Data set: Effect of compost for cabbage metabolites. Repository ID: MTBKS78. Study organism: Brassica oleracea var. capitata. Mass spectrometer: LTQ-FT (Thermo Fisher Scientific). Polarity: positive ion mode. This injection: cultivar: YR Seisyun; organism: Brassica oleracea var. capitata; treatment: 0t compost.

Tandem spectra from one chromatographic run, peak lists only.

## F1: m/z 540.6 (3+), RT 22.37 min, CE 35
BEGIN PEAKS
736.7,100
509.3,18
680.1,16
523.2,16
491.8,11
392.8,11
518.3,10
497.6,9
714.4,8
326.0,7
449.1,5
273.3,4
349.3,4
337.2,3
526.0,3
412.2,3
1066.3,3
213.3,3
377.9,3
419.3,3
493.4,2
276.1,2
END PEAKS

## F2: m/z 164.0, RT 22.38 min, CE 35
BEGIN PEAKS
105.1,100
104.2,39
84.2,14
121.0,12
76.1,7
61.1,6
73.1,6
56.1,3
87.0,3
118.1,2
136.0,1
130.1,1
END PEAKS

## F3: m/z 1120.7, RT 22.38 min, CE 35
BEGIN PEAKS
652.2,100
964.6,91
890.1,87
990.0,85
1093.4,80
958.6,76
1010.6,71
714.5,65
948.5,57
765.4,54
603.2,53
755.6,51
919.2,49
1076.5,46
970.1,44
1090.7,43
1013.7,38
546.4,37
834.3,36
1035.5,35
1084.3,35
1077.7,33
END PEAKS

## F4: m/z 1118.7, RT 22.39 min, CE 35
BEGIN PEAKS
1099.3,100
1074.4,25
1040.7,21
905.3,21
892.5,16
1056.2,14
750.1,13
1082.6,12
756.3,11
1100.1,6
END PEAKS

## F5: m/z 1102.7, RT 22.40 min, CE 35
BEGIN PEAKS
665.3,100
666.4,40
647.3,24
1084.6,23
1083.6,23
485.2,22
486.2,19
648.4,14
1044.4,13
892.4,10
607.2,10
1043.3,8
339.2,6
971.5,6
970.6,5
891.3,4
487.3,4
1073.4,4
504.3,4
893.4,4
745.4,4
746.4,3
END PEAKS

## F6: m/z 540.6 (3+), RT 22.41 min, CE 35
BEGIN PEAKS
736.5,100
529.2,45
503.9,42
378.3,27
501.7,18
511.3,17
155.1,17
479.1,14
216.8,13
213.5,13
523.3,11
441.2,10
489.9,10
316.1,9
507.2,9
253.9,9
286.5,9
317.4,7
482.8,7
522.0,6
END PEAKS

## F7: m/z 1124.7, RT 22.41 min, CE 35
BEGIN PEAKS
1066.7,100
1065.7,87
1106.7,23
1105.7,17
995.6,7
994.6,6
1096.8,4
1038.7,4
1037.7,3
864.5,3
1095.7,2
863.4,2
1067.5,2
949.6,2
1062.7,2
899.6,1
1061.6,1
967.0,1
END PEAKS

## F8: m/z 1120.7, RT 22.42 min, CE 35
BEGIN PEAKS
990.1,100
958.5,71
694.6,70
1056.4,67
1042.8,64
836.5,59
944.8,56
1093.5,50
819.7,43
790.1,39
964.7,37
1035.5,34
570.5,33
919.0,27
1007.8,26
793.9,22
816.8,18
818.7,15
578.2,15
396.1,13
878.2,12
1023.7,12
END PEAKS

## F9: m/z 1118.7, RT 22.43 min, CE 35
BEGIN PEAKS
1100.3,100
894.3,43
END PEAKS

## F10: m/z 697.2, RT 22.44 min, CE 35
BEGIN PEAKS
487.1,100
355.1,91
517.1,75
337.2,58
679.0,43
372.9,32
535.2,31
648.8,28
325.2,27
499.1,26
321.1,14
649.4,13
305.3,10
598.4,10
201.1,10
469.0,9
339.3,7
293.2,5
323.0,4
660.8,4
393.1,4
481.0,4
END PEAKS

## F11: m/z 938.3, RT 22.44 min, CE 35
BEGIN PEAKS
888.5,100
917.2,94
914.0,87
808.5,86
776.3,82
775.4,65
883.5,61
676.8,60
920.7,59
719.6,53
629.0,49
619.4,48
710.0,40
890.0,37
596.3,36
921.3,33
919.7,30
767.2,27
766.2,25
614.1,21
799.2,19
805.5,19
END PEAKS

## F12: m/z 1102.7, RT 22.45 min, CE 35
BEGIN PEAKS
665.3,100
666.3,80
1084.7,38
647.3,29
1083.9,24
648.4,21
485.2,20
1044.3,20
486.2,18
892.4,17
607.2,12
971.6,9
1043.4,9
891.4,8
608.3,8
893.4,7
1074.6,6
989.6,6
487.3,6
339.2,6
504.3,6
970.6,5
END PEAKS

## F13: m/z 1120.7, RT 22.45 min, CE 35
BEGIN PEAKS
1056.3,100
890.0,72
990.0,72
1093.6,55
894.5,39
1035.6,38
931.8,32
1055.5,30
1037.9,30
606.3,30
878.0,28
1036.7,27
866.4,27
761.4,25
444.1,25
973.1,24
665.9,21
574.2,21
879.4,19
765.7,17
777.9,14
671.4,14
END PEAKS

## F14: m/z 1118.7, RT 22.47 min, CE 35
BEGIN PEAKS
893.3,100
1074.7,86
892.3,72
955.5,50
938.5,35
873.9,34
488.4,31
956.4,22
822.1,22
954.8,21
1100.5,21
894.1,15
END PEAKS

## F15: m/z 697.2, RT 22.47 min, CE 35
BEGIN PEAKS
487.1,100
355.1,92
517.1,64
679.1,46
337.2,44
325.2,43
648.9,34
499.1,29
535.1,27
373.1,23
201.0,17
598.4,16
305.1,15
321.1,13
468.9,11
339.2,11
372.4,9
678.3,7
309.2,6
661.1,6
265.2,6
393.4,5
END PEAKS

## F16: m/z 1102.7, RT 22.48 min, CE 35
BEGIN PEAKS
665.3,100
666.4,44
1084.6,32
647.3,29
485.3,25
1083.6,24
648.4,17
486.4,16
1044.5,14
1043.5,14
892.3,12
607.3,11
970.4,8
891.4,6
504.1,6
339.2,6
893.4,4
487.3,4
391.2,4
372.2,4
745.5,4
514.4,4
END PEAKS

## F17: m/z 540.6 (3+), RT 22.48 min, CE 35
BEGIN PEAKS
460.1,100
420.8,98
490.3,82
474.6,80
522.2,72
731.9,72
565.5,70
862.1,64
455.3,61
361.1,45
476.6,39
330.6,37
449.2,34
393.1,32
523.2,32
433.3,30
395.2,28
479.4,28
266.5,25
386.2,25
378.0,21
403.4,19
END PEAKS

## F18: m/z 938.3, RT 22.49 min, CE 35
BEGIN PEAKS
920.5,100
662.7,93
653.8,93
771.9,58
708.6,56
692.3,56
901.4,48
776.2,43
713.1,32
690.5,31
758.4,31
629.4,29
308.2,28
906.2,27
451.3,27
621.3,23
473.4,22
578.6,16
876.5,16
511.1,15
921.5,14
878.3,8
END PEAKS

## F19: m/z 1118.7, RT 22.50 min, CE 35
BEGIN PEAKS
894.3,100
1100.4,78
870.4,37
815.4,29
893.1,28
751.0,24
671.1,24
956.5,21
881.7,12
776.6,12
END PEAKS

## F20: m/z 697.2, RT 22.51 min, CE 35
BEGIN PEAKS
355.2,100
487.1,92
517.1,75
337.2,54
499.2,42
679.0,37
325.2,36
373.0,29
201.2,26
649.0,25
598.5,22
535.2,17
309.2,10
305.1,10
469.0,10
450.8,6
354.5,6
219.2,6
362.9,6
375.1,5
486.5,4
501.4,4
END PEAKS

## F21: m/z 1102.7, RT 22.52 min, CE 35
BEGIN PEAKS
665.3,100
666.3,59
1084.7,33
647.3,28
485.3,22
1044.3,18
648.3,18
486.2,16
1083.6,14
892.4,11
1043.3,9
607.3,9
891.4,6
608.3,6
339.2,6
487.2,5
746.5,5
504.2,5
988.6,5
970.5,5
1074.6,5
971.5,5
END PEAKS

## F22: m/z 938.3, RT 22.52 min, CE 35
BEGIN PEAKS
874.6,100
792.1,77
776.4,77
786.0,75
835.6,64
870.9,63
806.1,44
906.6,38
872.1,34
586.9,33
475.4,31
554.5,29
837.8,28
908.2,28
774.4,26
419.2,26
482.2,25
740.3,25
789.7,25
750.8,23
844.9,23
557.5,21
END PEAKS

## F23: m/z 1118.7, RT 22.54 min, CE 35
BEGIN PEAKS
956.1,100
894.7,43
472.6,40
1082.6,30
875.3,29
902.7,27
697.5,21
988.5,12
END PEAKS

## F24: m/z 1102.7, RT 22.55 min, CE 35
BEGIN PEAKS
665.3,100
666.3,84
1084.6,48
647.3,36
648.3,23
485.3,22
1044.5,19
1083.6,14
486.3,13
892.4,13
1043.4,10
989.5,9
504.2,7
891.6,7
607.2,7
971.4,6
339.2,5
893.4,5
608.3,5
391.4,4
632.2,4
746.4,4
END PEAKS

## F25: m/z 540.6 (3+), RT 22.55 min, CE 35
BEGIN PEAKS
378.0,100
736.2,99
523.3,97
522.1,90
490.7,70
311.2,58
482.8,50
479.4,48
420.5,47
497.2,46
508.7,45
348.0,45
526.3,43
512.7,31
395.9,31
419.1,28
525.5,28
427.3,24
248.5,24
309.4,24
441.2,21
792.9,20
END PEAKS

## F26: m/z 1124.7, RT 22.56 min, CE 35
BEGIN PEAKS
1066.6,100
1065.7,54
1106.7,25
1105.6,12
995.7,7
994.5,6
1096.7,4
1038.6,4
864.5,2
1095.5,2
863.6,2
1037.8,2
1062.8,2
899.6,1
898.5,1
END PEAKS

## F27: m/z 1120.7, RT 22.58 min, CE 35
BEGIN PEAKS
1094.0,100
990.2,91
1058.5,29
691.5,29
815.5,23
512.2,21
1042.1,21
778.1,21
863.7,20
1077.1,19
973.3,18
958.3,18
1062.8,18
633.3,18
796.3,17
611.1,17
878.1,15
813.9,15
784.5,13
1103.0,11
879.8,10
1036.9,10
END PEAKS

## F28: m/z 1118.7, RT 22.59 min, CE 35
BEGIN PEAKS
956.3,100
938.4,63
894.0,62
987.3,61
993.1,59
842.5,54
945.5,43
1061.0,40
707.6,39
463.8,29
918.6,26
832.2,26
740.3,26
637.5,26
520.4,21
936.2,16
1100.8,15
852.3,11
841.2,11
776.4,9
END PEAKS

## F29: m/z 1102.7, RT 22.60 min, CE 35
BEGIN PEAKS
665.2,100
666.3,74
1084.5,36
647.3,30
1044.4,26
486.3,24
485.3,23
648.2,22
1083.5,15
892.5,11
891.5,10
1043.3,10
607.1,10
971.5,8
339.1,7
372.3,7
632.4,6
608.3,6
970.6,6
487.3,5
1074.6,5
391.3,4
END PEAKS

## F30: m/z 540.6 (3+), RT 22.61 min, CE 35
BEGIN PEAKS
519.3,100
525.6,71
460.1,58
736.2,44
588.1,39
718.3,36
450.8,28
406.0,26
509.3,25
397.4,24
678.5,23
212.1,22
176.3,21
301.4,21
331.3,19
513.3,18
311.1,18
496.5,16
520.4,15
423.3,14
173.3,13
341.3,13
END PEAKS
